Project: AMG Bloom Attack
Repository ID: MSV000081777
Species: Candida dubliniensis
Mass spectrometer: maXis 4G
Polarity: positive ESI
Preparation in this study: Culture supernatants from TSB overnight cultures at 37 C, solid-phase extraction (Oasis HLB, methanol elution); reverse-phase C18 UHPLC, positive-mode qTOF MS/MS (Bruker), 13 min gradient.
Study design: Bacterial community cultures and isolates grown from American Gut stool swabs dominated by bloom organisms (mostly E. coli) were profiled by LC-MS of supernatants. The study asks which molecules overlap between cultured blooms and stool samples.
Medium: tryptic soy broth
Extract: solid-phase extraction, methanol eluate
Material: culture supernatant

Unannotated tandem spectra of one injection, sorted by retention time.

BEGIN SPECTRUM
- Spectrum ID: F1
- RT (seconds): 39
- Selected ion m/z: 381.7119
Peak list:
peak 136.0757 100
peak 129.1020 24
peak 215.1385 21
peak 181.0977 13
peak 240.1353 13
peak 239.1518 11
peak 91.0535 10
peak 147.0436 9
peak 137.0791 8
peak 84.0807 8
peak 119.0488 8
peak 84.0436 7
peak 343.2336 6
peak 381.7097 5
peak 292.1270 5
peak 367.2086 4
peak 129.0657 4
peak 257.1618 4
peak 101.0698 4
peak 257.1272 3
peak 364.6837 3
peak 275.1026 3
peak 300.1797 3
END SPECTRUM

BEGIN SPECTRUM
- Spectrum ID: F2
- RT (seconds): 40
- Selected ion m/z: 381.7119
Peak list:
peak 136.0757 100
peak 129.1021 29
peak 215.1392 21
peak 181.0975 16
peak 239.1513 11
peak 240.1353 11
peak 137.0786 10
peak 91.0536 8
peak 119.0487 7
peak 147.0434 7
peak 84.0801 7
peak 381.7121 6
peak 292.1313 6
peak 343.2332 5
peak 257.1620 4
peak 291.1750 4
peak 373.1997 4
peak 84.0434 4
peak 300.1808 3
peak 101.0698 3
peak 367.2088 3
END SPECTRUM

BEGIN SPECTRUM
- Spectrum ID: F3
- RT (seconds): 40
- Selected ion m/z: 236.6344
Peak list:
peak 84.0805 100
peak 130.0700 87
peak 107.0489 81
peak 136.0749 43
peak 147.1160 41
peak 127.0857 35
peak 129.0656 34
peak 207.1184 32
peak 201.1060 30
peak 137.0729 30
peak 171.1146 26
peak 235.1142 24
peak 130.0889 22
peak 158.0648 20
peak 215.1150 20
peak 132.0628 18
peak 173.1294 17
peak 158.1142 16
peak 117.0388 15
peak 129.1010 15
peak 86.0931 15
peak 102.0951 15
peak 208.1210 15
peak 104.0512 14
peak 146.0985 14
peak 204.1212 13
peak 87.1002 13
peak 136.0452 13
END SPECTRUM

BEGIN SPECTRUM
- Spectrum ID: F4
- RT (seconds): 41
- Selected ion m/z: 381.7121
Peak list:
peak 136.0756 100
peak 215.1400 26
peak 129.1020 26
peak 181.0975 19
peak 239.1512 11
peak 137.0786 11
peak 240.1356 10
peak 91.0541 8
peak 147.0445 6
peak 292.1314 6
peak 381.7123 6
peak 84.0799 6
peak 119.0488 5
peak 291.1738 5
peak 343.2372 5
peak 275.1043 4
peak 101.0700 4
peak 84.0445 4
peak 364.6841 4
peak 300.1815 4
peak 368.1938 4
peak 257.1635 4
peak 129.0652 3
peak 367.2103 3
END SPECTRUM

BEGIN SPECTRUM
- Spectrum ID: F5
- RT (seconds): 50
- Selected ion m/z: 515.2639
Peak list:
peak 515.2637 100
peak 110.0703 55
peak 483.2620 27
peak 513.2736 17
peak 483.7685 17
peak 266.1695 13
peak 129.0994 13
peak 393.6914 13
peak 120.0815 12
peak 379.6910 11
peak 244.1664 11
peak 428.2180 9
peak 426.2379 9
peak 84.0793 7
peak 226.1574 7
peak 300.1793 7
peak 268.1299 6
peak 347.6866 6
peak 147.0771 6
peak 153.1002 6
peak 427.2295 6
peak 217.1306 6
peak 147.1093 6
peak 341.1859 6
peak 484.2672 6
peak 130.0868 5
peak 272.1187 5
peak 393.6591 5
END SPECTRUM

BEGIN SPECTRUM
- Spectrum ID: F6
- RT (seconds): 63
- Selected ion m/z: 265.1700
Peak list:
peak 86.0944 100
peak 129.1012 96
peak 187.1024 80
peak 84.0799 57
peak 244.1667 48
peak 157.1355 47
peak 226.1556 39
peak 172.1171 33
peak 209.1090 24
peak 230.1503 23
peak 156.0717 20
peak 110.0720 19
peak 203.1612 16
peak 84.0380 15
peak 127.0437 15
peak 168.1096 15
peak 188.1093 14
peak 200.0857 14
peak 82.0608 14
peak 211.0113 13
peak 241.9633 13
peak 97.0736 12
peak 252.1140 11
peak 96.0725 11
peak 104.0476 11
peak 107.0204 11
peak 127.0823 11
peak 132.0674 11
END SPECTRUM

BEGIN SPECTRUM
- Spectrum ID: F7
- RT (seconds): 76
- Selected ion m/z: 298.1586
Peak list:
peak 120.0799 100
peak 84.0797 93
peak 244.1659 76
peak 129.1010 71
peak 130.0858 39
peak 147.1126 39
peak 217.1325 26
peak 203.0932 24
peak 86.0945 19
peak 240.1331 18
peak 271.1512 16
peak 85.0822 15
peak 241.1150 15
peak 195.0748 14
peak 101.1095 14
peak 161.0849 13
peak 187.1106 13
peak 153.0783 13
peak 226.1535 13
peak 213.1249 11
peak 181.0961 10
peak 194.0859 10
peak 258.1440 10
peak 231.1632 10
peak 245.1754 10
peak 242.1407 9
peak 136.0732 9
peak 178.0877 9
END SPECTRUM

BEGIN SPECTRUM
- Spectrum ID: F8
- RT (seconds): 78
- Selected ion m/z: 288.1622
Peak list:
peak 162.0914 100
peak 187.1055 85
peak 288.1622 72
peak 129.1030 55
peak 226.1592 39
peak 121.0637 27
peak 163.0933 26
peak 183.1461 25
peak 261.1212 24
peak 84.0773 23
peak 265.1626 23
peak 136.0788 22
peak 205.1351 21
peak 233.1227 16
peak 156.0782 15
peak 183.1108 15
peak 207.1287 15
peak 90.0506 14
peak 147.0397 14
peak 190.0877 14
peak 222.1432 13
peak 200.1389 13
peak 212.1514 12
peak 141.0966 11
peak 223.2358 11
peak 139.0861 10
peak 166.0862 10
peak 241.1228 10
END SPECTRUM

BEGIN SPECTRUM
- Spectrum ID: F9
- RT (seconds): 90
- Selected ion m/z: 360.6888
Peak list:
peak 116.0703 100
peak 110.0699 72
peak 360.6866 57
peak 129.1007 48
peak 289.1571 47
peak 176.1192 40
peak 333.0545 34
peak 84.0824 30
peak 244.1175 22
peak 253.1276 19
peak 213.1646 18
peak 345.0770 18
peak 303.2022 17
peak 240.9901 16
peak 341.1112 14
peak 233.1633 13
peak 167.0087 13
peak 347.0313 13
peak 166.0927 12
peak 196.1111 12
peak 241.1369 12
peak 280.1324 12
peak 173.1150 12
peak 152.0834 12
peak 179.0039 12
peak 185.9997 12
peak 212.1002 12
peak 303.1682 12
END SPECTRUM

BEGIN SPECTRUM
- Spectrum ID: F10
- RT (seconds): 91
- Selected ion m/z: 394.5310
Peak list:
peak 110.0712 100
peak 130.0499 97
peak 148.0598 76
peak 102.0518 46
peak 223.1553 45
peak 376.1952 39
peak 361.1989 31
peak 84.0423 30
peak 178.1295 28
peak 249.1682 27
peak 274.8251 26
peak 246.1184 24
peak 376.6883 21
peak 258.1135 20
peak 318.6879 18
peak 224.1638 17
peak 367.1840 17
peak 235.1490 16
peak 274.1106 16
peak 84.0761 15
peak 129.1039 15
peak 136.0785 15
peak 120.0561 15
peak 86.0981 14
peak 83.0598 13
peak 191.0931 13
peak 153.0687 13
peak 354.7350 12
END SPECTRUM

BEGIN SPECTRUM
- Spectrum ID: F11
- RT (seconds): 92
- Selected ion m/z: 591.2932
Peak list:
peak 591.2946 100
peak 332.1453 76
peak 331.1385 35
peak 223.1585 32
peak 110.0711 29
peak 474.2418 18
peak 251.1505 17
peak 225.1247 15
peak 178.1359 15
peak 252.1541 14
peak 474.7723 12
peak 189.0891 11
peak 369.1864 10
peak 416.4992 10
peak 138.0670 9
peak 129.1009 9
peak 571.1616 8
peak 235.0930 8
peak 250.0969 8
peak 312.9766 8
peak 373.0686 8
peak 187.0139 8
peak 333.1408 8
peak 477.2159 8
peak 508.7506 8
peak 144.0827 8
peak 214.1435 8
peak 219.0802 8
END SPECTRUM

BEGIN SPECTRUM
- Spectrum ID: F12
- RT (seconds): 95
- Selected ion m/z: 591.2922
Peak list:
peak 331.1407 100
peak 591.2904 98
peak 110.0700 45
peak 332.1480 44
peak 223.1529 36
peak 582.2914 23
peak 333.1511 20
peak 219.0790 19
peak 240.1358 18
peak 178.1327 17
peak 129.1044 16
peak 361.1921 15
peak 325.1245 15
peak 554.3135 15
peak 334.1252 13
peak 333.0552 13
peak 460.7287 13
peak 351.0251 12
peak 251.1561 12
peak 552.1526 12
peak 235.0957 11
peak 474.2646 11
peak 299.0653 11
peak 164.1294 11
peak 280.0970 11
peak 363.2311 11
peak 380.2194 11
peak 148.0585 10
END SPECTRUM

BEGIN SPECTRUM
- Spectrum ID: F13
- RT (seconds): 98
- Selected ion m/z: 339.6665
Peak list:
peak 315.0654 100
peak 316.0745 41
peak 304.1047 33
peak 271.0800 30
peak 317.1034 29
peak 245.0209 28
peak 190.0609 27
peak 244.1279 22
peak 167.1202 22
peak 235.0824 21
peak 322.1171 21
peak 285.0479 17
peak 217.0710 16
peak 243.0057 16
peak 130.0490 15
peak 84.9621 14
peak 179.1190 14
peak 239.0375 13
peak 165.0792 12
peak 298.0586 12
peak 226.1547 11
peak 269.0585 11
peak 153.0674 10
peak 158.0835 10
peak 338.1075 10
peak 269.2114 10
peak 244.1714 10
peak 115.0584 10
END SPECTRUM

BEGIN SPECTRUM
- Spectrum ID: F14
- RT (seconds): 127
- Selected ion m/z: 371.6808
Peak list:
peak 136.0747 100
peak 292.1783 13
peak 119.0487 12
peak 320.1747 11
peak 137.0803 10
peak 110.0708 10
peak 91.0563 9
peak 209.1199 8
peak 157.1095 8
peak 275.1535 6
peak 84.0795 6
peak 239.1067 5
peak 84.0442 5
peak 195.1184 5
peak 233.1358 5
peak 188.1095 5
peak 109.0601 4
peak 112.0870 4
peak 311.1621 4
peak 272.1327 4
peak 113.0830 3
peak 230.1326 3
peak 326.1735 3
peak 141.1028 3
peak 173.0873 3
peak 76.0386 3
peak 116.0703 3
END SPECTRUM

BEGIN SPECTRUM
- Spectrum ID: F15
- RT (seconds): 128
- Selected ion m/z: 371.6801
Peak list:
peak 136.0753 100
peak 320.1723 24
peak 195.1201 12
peak 112.0859 11
peak 119.0476 11
peak 137.0810 10
peak 233.1282 10
peak 157.1029 10
peak 91.0536 9
peak 275.1522 8
peak 84.0812 8
peak 110.0710 8
peak 129.1020 6
peak 227.1103 6
peak 252.1378 6
peak 133.0594 5
peak 76.0360 5
peak 222.0819 5
peak 118.0638 5
peak 230.1275 5
peak 311.1797 5
peak 292.1794 4
peak 239.1057 4
peak 261.1230 4
peak 138.0848 4
peak 156.1162 4
peak 121.0634 4
peak 98.0618 4
END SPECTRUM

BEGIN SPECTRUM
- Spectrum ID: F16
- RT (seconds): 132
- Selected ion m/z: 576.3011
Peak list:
peak 314.1717 100
peak 217.1196 46
peak 576.2999 38
peak 110.0706 38
peak 155.0928 31
peak 266.1244 31
peak 419.7210 28
peak 235.1194 26
peak 315.1742 20
peak 420.2218 15
peak 363.1781 15
peak 468.2436 13
peak 428.2133 12
peak 245.1297 12
peak 331.1622 10
peak 120.0806 10
peak 405.7231 8
peak 166.0614 8
peak 207.1236 7
peak 573.3137 7
peak 226.1187 7
peak 84.0440 7
peak 468.7470 7
peak 249.0984 6
peak 259.1363 6
peak 101.0709 6
peak 500.2347 5
peak 221.1051 5
END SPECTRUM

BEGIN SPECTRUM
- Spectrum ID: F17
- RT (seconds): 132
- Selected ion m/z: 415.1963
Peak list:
peak 136.0754 100
peak 227.1152 21
peak 91.0524 11
peak 407.2042 10
peak 239.1028 9
peak 244.1398 8
peak 137.0790 6
peak 119.0484 6
peak 157.0986 6
peak 296.1492 5
peak 185.0924 4
peak 84.0795 4
peak 282.1540 4
peak 228.1178 4
peak 408.2063 4
peak 209.1025 4
peak 86.0954 4
peak 215.1369 3
peak 202.1177 3
peak 76.0400 3
peak 287.1442 3
END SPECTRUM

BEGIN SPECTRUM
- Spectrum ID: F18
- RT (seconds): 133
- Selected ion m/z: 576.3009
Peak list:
peak 314.1714 100
peak 576.2989 46
peak 217.1201 40
peak 266.1248 29
peak 110.0709 29
peak 419.7199 29
peak 155.0925 24
peak 235.1190 19
peak 428.2151 18
peak 229.1546 18
peak 315.1721 17
peak 363.1786 14
peak 245.1280 14
peak 420.2232 14
peak 468.2448 14
peak 331.1619 13
peak 120.0804 12
peak 350.1396 11
peak 120.0472 11
peak 376.1909 10
peak 207.1225 8
peak 468.7474 7
peak 405.7258 7
peak 101.0711 7
peak 249.0975 7
peak 573.3154 7
peak 226.1193 6
peak 420.7191 6
END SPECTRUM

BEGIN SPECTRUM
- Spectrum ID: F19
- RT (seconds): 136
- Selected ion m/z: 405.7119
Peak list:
peak 136.0758 100
peak 244.1302 43
peak 181.0976 14
peak 129.1023 13
peak 147.0754 12
peak 119.0489 12
peak 91.0537 9
peak 147.0444 9
peak 137.0793 9
peak 84.0801 9
peak 391.1987 7
peak 130.0495 6
peak 292.1303 6
peak 245.1318 6
peak 227.1031 5
peak 84.0446 5
peak 120.0812 5
peak 239.1523 5
peak 101.0698 3
peak 405.7109 3
END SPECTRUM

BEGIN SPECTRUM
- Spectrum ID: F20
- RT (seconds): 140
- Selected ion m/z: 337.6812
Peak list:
peak 244.1295 100
peak 143.1176 68
peak 233.1296 19
peak 147.0766 17
peak 171.1126 15
peak 261.1240 13
peak 130.0502 13
peak 245.1325 10
peak 136.0753 10
peak 227.1029 10
peak 116.0702 5
peak 84.0440 5
peak 144.1212 4
peak 268.1656 4
END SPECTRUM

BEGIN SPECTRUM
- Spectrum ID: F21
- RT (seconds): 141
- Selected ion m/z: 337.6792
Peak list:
peak 244.1292 100
peak 143.1175 70
peak 233.1285 20
peak 147.0762 18
peak 261.1232 15
peak 171.1125 15
peak 130.0492 13
peak 227.1030 11
peak 245.1324 10
peak 136.0753 7
peak 84.0438 5
peak 268.1660 5
peak 144.1211 4
END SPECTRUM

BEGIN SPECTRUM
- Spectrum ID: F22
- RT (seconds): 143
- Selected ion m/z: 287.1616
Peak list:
peak 116.0701 100
peak 214.1301 64
peak 142.0970 35
peak 120.0802 15
peak 127.0862 13
peak 186.1345 13
peak 169.1078 11
peak 112.0870 11
peak 197.1055 9
peak 215.1320 7
peak 155.0820 6
peak 113.0726 4
peak 110.0709 4
peak 217.1355 4
peak 157.1048 4
peak 86.0965 3
END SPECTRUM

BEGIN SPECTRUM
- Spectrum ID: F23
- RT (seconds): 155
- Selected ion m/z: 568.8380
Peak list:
peak 230.1141 100
peak 226.1189 20
peak 231.1152 11
peak 129.1015 8
peak 213.0869 8
peak 198.1257 7
peak 339.2014 7
peak 86.0964 6
peak 468.2466 5
peak 115.0864 5
peak 133.0600 4
peak 84.0806 3
END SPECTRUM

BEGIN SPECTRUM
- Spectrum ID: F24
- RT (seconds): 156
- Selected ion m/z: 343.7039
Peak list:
peak 229.1555 100
peak 214.1302 44
peak 142.0979 40
peak 169.1083 23
peak 186.1359 21
peak 112.0867 20
peak 120.0805 13
peak 156.0939 12
peak 155.0822 12
peak 127.0870 12
peak 86.0943 10
peak 197.1035 9
peak 230.1570 9
peak 311.1837 9
peak 215.1370 8
peak 217.1337 8
peak 157.1066 7
peak 183.1480 6
peak 116.0710 5
peak 140.0825 4
peak 154.0983 4
peak 113.0704 4
peak 310.1966 3
END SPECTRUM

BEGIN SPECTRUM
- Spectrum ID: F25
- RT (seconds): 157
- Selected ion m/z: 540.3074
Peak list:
peak 215.1391 100
peak 200.1388 75
peak 86.0953 19
peak 228.1340 17
peak 183.1487 14
peak 216.1419 12
peak 141.1021 10
peak 417.7398 10
peak 155.1175 10
peak 183.1126 10
peak 211.1434 9
peak 308.1962 9
peak 316.1884 7
peak 537.3002 6
peak 409.2408 5
peak 84.0440 5
peak 201.1412 5
peak 294.1814 5
peak 126.0550 4
peak 195.1119 4
peak 391.2337 4
peak 312.1899 3
peak 418.2392 3
END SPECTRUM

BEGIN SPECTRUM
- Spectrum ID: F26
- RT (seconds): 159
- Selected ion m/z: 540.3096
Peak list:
peak 215.1397 100
peak 200.1400 54
peak 86.0956 20
peak 228.1342 14
peak 183.1496 13
peak 155.1187 12
peak 216.1419 12
peak 308.1976 10
peak 417.7413 10
peak 316.1893 8
peak 183.1127 8
peak 211.1444 8
peak 141.1017 7
peak 201.1408 6
peak 195.1139 6
peak 409.2456 6
peak 418.2420 5
peak 537.3066 5
peak 84.0436 5
peak 167.1183 5
peak 294.1822 4
peak 126.0543 4
peak 312.1938 4
peak 427.2573 3
peak 538.3035 3
peak 391.2345 3
peak 116.0711 3
END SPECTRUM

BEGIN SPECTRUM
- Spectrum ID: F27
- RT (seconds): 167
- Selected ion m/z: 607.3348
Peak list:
peak 230.1133 100
peak 136.0753 22
peak 155.0811 18
peak 183.1484 15
peak 217.1337 13
peak 213.1606 13
peak 185.1641 11
peak 231.1160 10
peak 213.0882 10
peak 365.2187 9
peak 245.1277 8
peak 86.0953 8
peak 120.0805 7
peak 337.2218 7
peak 252.1344 6
peak 133.0612 6
peak 259.1533 5
peak 594.3242 5
peak 261.1190 5
peak 229.1547 5
peak 116.0706 4
peak 287.1513 4
peak 218.1364 4
peak 302.1543 4
peak 231.1604 4
peak 127.0875 3
peak 268.1654 3
peak 240.1683 3
END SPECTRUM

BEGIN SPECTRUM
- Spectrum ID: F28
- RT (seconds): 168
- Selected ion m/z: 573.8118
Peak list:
peak 474.7433 100
peak 475.2464 49
peak 171.1481 19
peak 475.7465 15
peak 230.1135 13
peak 199.1424 9
peak 215.1382 9
peak 120.0797 8
peak 344.1811 7
peak 426.2177 7
peak 426.7168 5
peak 195.1150 5
peak 217.1343 4
peak 342.1824 4
peak 261.1581 4
peak 229.1585 4
peak 476.2458 4
peak 86.0961 4
peak 118.0858 4
peak 480.2557 4
peak 247.1415 3
peak 116.0682 3
peak 245.1280 3
peak 183.1492 3
peak 199.1071 3
END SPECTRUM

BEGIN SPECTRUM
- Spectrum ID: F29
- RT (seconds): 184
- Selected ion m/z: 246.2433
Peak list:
peak 120.0792 100
peak 88.0757 89
peak 156.0827 82
peak 141.1057 64
peak 91.0526 61
peak 118.0280 58
peak 136.0648 58
peak 200.1033 58
peak 163.1254 53
peak 185.1029 53
peak 98.0596 48
peak 219.1537 47
peak 154.0717 44
peak 155.0752 44
peak 156.0583 41
peak 134.0718 36
peak 185.1329 36
peak 143.0737 35
peak 186.0891 35
peak 128.0617 33
peak 228.2343 33
peak 131.0476 32
peak 108.0657 30
peak 183.1039 29
peak 172.1206 27
peak 219.0182 27
peak 148.0778 26
peak 141.0510 24
END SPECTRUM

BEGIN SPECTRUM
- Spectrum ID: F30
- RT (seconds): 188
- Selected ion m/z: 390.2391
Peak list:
peak 277.1566 100
peak 188.1441 67
peak 390.2430 62
peak 132.0828 35
peak 273.1617 32
peak 120.0822 26
peak 130.0674 18
peak 143.0876 11
peak 233.1315 11
peak 119.0660 10
peak 278.1551 10
peak 307.1006 10
peak 374.0603 8
peak 117.0587 8
peak 342.8717 8
peak 344.1569 8
peak 340.1777 7
peak 167.0384 7
peak 120.0495 7
peak 388.4774 7
peak 340.1318 7
peak 217.0862 6
peak 277.7838 6
peak 327.0911 6
peak 110.0678 6
peak 200.1150 6
peak 213.1453 6
peak 231.1656 6
END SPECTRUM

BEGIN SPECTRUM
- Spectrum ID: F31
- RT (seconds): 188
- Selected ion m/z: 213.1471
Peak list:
peak 213.1482 100
peak 160.0267 6
peak 170.9608 4
peak 195.0858 4
peak 136.0503 3
peak 156.0745 3
peak 184.1454 3
peak 102.9605 3
peak 181.0807 2
peak 84.9608 2
peak 130.0705 2
peak 132.9693 2
peak 187.1483 2
peak 131.9294 2
peak 170.0902 2
peak 151.9378 2
peak 130.9062 2
peak 158.0270 2
peak 187.1268 2
END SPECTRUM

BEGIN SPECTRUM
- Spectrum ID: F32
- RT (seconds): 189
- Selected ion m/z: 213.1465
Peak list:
peak 213.1464 100
peak 86.0977 15
peak 125.9931 14
peak 131.9295 13
peak 107.0809 11
peak 128.0674 11
peak 84.9583 10
peak 87.0993 10
peak 90.8986 8
peak 179.0144 8
peak 139.1309 8
peak 123.1250 8
peak 183.1375 8
peak 177.1354 7
peak 158.1005 7
peak 151.0476 7
peak 172.0894 7
peak 193.9917 7
peak 127.0847 6
peak 162.0065 6
peak 183.0866 6
peak 152.1183 6
peak 168.0783 6
peak 167.0011 5
peak 185.1696 4
peak 140.1425 4
END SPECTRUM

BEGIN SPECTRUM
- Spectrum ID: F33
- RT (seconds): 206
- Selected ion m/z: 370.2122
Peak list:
peak 301.1302 100
peak 229.1564 83
peak 273.1349 59
peak 178.0612 51
peak 305.0346 33
peak 206.0525 21
peak 302.1333 16
peak 303.1262 14
peak 338.9393 12
peak 357.0127 12
peak 325.0470 12
peak 207.0698 10
peak 86.0920 10
peak 266.0670 10
peak 324.1667 10
peak 298.0846 10
peak 323.0737 9
peak 343.2027 9
peak 187.0665 9
peak 115.0545 9
peak 307.0349 8
peak 357.8542 8
peak 256.1316 8
peak 271.0487 7
peak 360.0587 7
peak 176.0646 6
peak 205.9739 6
peak 221.1061 6
END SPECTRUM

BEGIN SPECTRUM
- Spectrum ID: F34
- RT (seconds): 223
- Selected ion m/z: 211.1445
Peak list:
peak 211.1476 100
peak 86.0942 14
peak 155.1565 8
peak 183.1496 7
peak 193.9475 6
peak 81.0374 6
peak 100.9868 5
peak 143.9958 5
peak 98.0580 4
peak 146.1138 4
peak 193.1543 4
peak 86.0780 4
peak 149.9533 4
peak 154.0724 4
peak 136.0913 4
peak 155.0779 4
peak 201.0728 4
peak 157.0898 3
peak 167.1264 3
peak 176.9805 3
peak 150.0649 3
END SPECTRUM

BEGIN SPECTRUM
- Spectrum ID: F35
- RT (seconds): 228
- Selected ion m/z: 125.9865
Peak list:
peak 84.9592 100
peak 102.9736 11
peak 108.0366 8
peak 109.0410 6
END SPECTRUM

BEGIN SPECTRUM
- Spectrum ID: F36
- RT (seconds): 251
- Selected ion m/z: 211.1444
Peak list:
peak 211.1463 100
peak 98.0574 13
peak 154.0710 12
peak 114.0895 10
peak 86.0930 10
peak 110.0619 8
peak 138.1317 7
peak 188.9996 6
peak 155.1482 6
peak 127.0824 5
peak 128.9324 5
peak 98.9995 5
peak 119.9958 5
peak 138.9858 4
peak 155.0358 4
peak 176.9849 4
peak 162.0077 3
peak 169.9894 3
peak 183.1492 3
peak 184.0833 3
peak 151.9403 2
END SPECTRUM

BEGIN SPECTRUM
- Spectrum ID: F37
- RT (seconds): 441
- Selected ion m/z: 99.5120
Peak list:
peak 97.0075 100
peak 78.9981 21
peak 84.9951 12
peak 98.0051 8
peak 92.9465 6
END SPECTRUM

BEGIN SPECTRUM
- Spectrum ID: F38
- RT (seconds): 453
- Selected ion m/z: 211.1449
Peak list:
peak 211.1466 100
peak 86.0950 17
peak 114.0935 10
peak 135.0900 9
peak 133.9681 9
peak 183.1381 9
peak 143.1248 7
peak 151.0714 7
peak 130.9289 5
peak 164.9274 5
END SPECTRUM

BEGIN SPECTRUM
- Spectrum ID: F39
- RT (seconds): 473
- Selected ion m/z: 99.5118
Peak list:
peak 97.0089 100
peak 88.0050 32
peak 99.5094 17
END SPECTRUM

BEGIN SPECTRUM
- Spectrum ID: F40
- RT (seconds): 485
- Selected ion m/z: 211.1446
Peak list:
peak 211.1470 100
peak 86.0947 9
peak 155.0705 8
peak 154.0741 7
peak 83.0782 7
peak 98.0604 7
peak 89.0527 6
peak 194.1551 5
peak 170.0789 4
peak 141.0652 4
peak 81.0042 4
peak 192.0956 3
END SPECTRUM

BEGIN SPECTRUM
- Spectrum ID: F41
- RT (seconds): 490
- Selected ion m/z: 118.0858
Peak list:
peak 118.0864 100
peak 94.9422 23
END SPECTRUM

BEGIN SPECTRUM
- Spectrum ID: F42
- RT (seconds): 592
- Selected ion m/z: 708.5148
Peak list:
peak 663.4547 100
peak 664.4609 47
peak 495.2681 41
peak 607.3936 29
peak 439.2028 24
peak 327.0784 16
peak 551.3274 12
peak 496.2728 12
peak 383.1419 10
peak 608.3959 10
peak 440.2076 8
peak 708.5118 8
peak 665.4609 8
peak 251.0477 4
peak 328.0819 3
peak 552.3330 3
END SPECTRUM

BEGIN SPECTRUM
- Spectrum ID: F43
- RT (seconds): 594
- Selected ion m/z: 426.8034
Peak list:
peak 90.9759 100
peak 261.1451 18
peak 190.9002 17
peak 172.0654 15
peak 123.0362 12
peak 203.0451 12
peak 268.0988 12
peak 409.0565 11
peak 148.9327 11
peak 182.0184 10
peak 355.2388 10
peak 80.9449 9
peak 217.0773 9
peak 335.8080 9
peak 292.0886 9
peak 242.8325 8
peak 257.0276 8
peak 425.2340 8
peak 202.0089 6
END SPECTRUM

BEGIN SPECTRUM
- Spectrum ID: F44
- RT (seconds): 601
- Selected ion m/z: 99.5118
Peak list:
peak 97.0095 100
peak 88.0046 41
peak 89.0009 15
peak 98.0069 14
peak 96.0099 9
peak 76.9325 7
peak 87.0055 4
peak 83.9958 4
peak 77.9330 4
END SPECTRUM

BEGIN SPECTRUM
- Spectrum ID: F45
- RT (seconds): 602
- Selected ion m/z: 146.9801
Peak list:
peak 123.9635 100
peak 118.9682 52
peak 116.9517 52
peak 134.9629 37
peak 135.9719 35
peak 117.9572 18
peak 116.9709 16
peak 121.9676 14
peak 122.9383 13
peak 140.9482 11
peak 114.0742 10
peak 120.9653 9
peak 133.9568 9
peak 146.9818 9
peak 112.9526 8
peak 128.9701 8
peak 77.9417 8
peak 132.9348 8
peak 94.9961 8
peak 119.9748 8
peak 76.9347 7
peak 142.9731 7
peak 114.9461 6
peak 130.0860 6
peak 136.9398 6
peak 93.9551 6
peak 111.0126 6
peak 124.9660 6
END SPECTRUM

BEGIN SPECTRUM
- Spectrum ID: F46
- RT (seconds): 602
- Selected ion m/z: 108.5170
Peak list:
peak 87.0045 100
peak 96.0078 73
peak 97.0098 39
peak 105.0147 22
peak 88.0016 19
peak 106.0135 19
peak 107.0143 11
peak 95.0108 7
peak 98.0085 7
peak 77.9997 7
peak 89.0013 7
peak 86.0064 4
peak 84.0025 3
END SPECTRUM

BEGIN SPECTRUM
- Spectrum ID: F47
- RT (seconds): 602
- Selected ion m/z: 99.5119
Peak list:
peak 97.0092 100
peak 88.0038 48
peak 87.0043 23
peak 98.0062 18
peak 96.0032 5
peak 89.0011 4
peak 78.9985 4
peak 74.9382 3
END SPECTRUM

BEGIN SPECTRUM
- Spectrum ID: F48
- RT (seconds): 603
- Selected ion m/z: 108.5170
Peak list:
peak 96.0091 100
peak 87.0034 86
peak 95.0119 14
peak 105.0136 13
peak 97.0084 13
peak 77.9990 13
peak 106.0145 9
peak 88.0035 9
peak 86.0047 7
peak 83.9996 5
peak 98.0057 4
END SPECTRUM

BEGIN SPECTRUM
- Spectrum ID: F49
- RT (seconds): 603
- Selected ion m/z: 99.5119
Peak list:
peak 97.0088 100
peak 87.0032 44
peak 96.0097 28
peak 88.0044 18
peak 89.0038 9
peak 98.0092 6
peak 87.9881 4
peak 97.0464 4
peak 90.9428 4
peak 92.9467 3
peak 97.1269 3
peak 79.0168 3
END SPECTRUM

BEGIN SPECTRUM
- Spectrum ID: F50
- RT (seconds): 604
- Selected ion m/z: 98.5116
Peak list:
peak 87.0036 100
peak 96.0094 94
peak 97.0090 30
peak 86.0082 5
peak 88.0074 5
peak 77.9997 5
peak 86.9785 3
peak 88.0253 3
peak 90.9477 3
END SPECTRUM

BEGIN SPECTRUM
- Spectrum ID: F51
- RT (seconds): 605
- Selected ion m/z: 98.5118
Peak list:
peak 96.0087 100
peak 87.0040 91
peak 97.0100 16
peak 77.9969 9
peak 86.0054 6
peak 88.0049 3
END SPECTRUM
